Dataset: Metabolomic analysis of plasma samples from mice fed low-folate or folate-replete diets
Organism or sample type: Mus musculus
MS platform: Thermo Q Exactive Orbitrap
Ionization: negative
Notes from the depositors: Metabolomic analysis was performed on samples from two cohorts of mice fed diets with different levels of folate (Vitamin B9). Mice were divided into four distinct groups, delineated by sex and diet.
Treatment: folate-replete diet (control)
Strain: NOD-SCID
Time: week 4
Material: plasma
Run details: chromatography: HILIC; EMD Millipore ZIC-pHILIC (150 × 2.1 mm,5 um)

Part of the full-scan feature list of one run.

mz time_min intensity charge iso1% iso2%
415.132 7.74 9.4e4 - - -
308.082 7.74 7.5e4 - - -
342.168 7.74 7.1e4 - - -
586.181 7.74 6.7e4 - - -
227.104 7.74 6.2e4 - - -
362.019 7.74 5.8e4 - - -
302.136 7.74 5.3e4 - - -
937.635 7.74 5.0e4 1 63 -
596.208 7.74 4.8e4 - - -
363.057 7.74 4.4e4 - - -
335.903 7.74 4.3e4 - - -
337.899 7.74 4.1e4 - - -
134.061 7.74 4.0e4 - - -
192.099 7.74 4.0e4 - - -
258.015 7.74 3.7e4 - - -
965.667 7.74 3.5e4 - - -
967.023 7.76 1.6e5 - - -
208.994 7.76 1.4e5 - - -
286.971 7.76 1.3e5 - - -
289.105 7.76 1.0e5 - - -
966.133 7.76 9.8e4 3 274 -
203.052 7.76 9.3e4 - - -
302.056 7.76 8.7e4 - - -
172.071 7.76 7.4e4 - - -
372.095 7.76 7.0e4 - - -
341.162 7.76 5.9e4 - - -
304.982 7.76 5.6e4 - - -
414.000 7.76 4.8e4 - - -
207.997 7.76 4.6e4 - - -
233.925 7.76 4.1e4 - - -
342.044 7.76 4.0e4 - - -
285.975 7.76 3.6e4 - - -
306.077 7.76 3.4e4 - - -
119.035 7.78 1.9e5 - - -
966.244 7.78 1.5e5 3 214 -
394.154 7.78 7.5e4 - - -
155.002 7.78 5.9e4 - - -
252.069 7.78 4.9e4 - - -
215.093 7.80 1.3e5 - - -
300.121 7.80 5.0e4 - - -
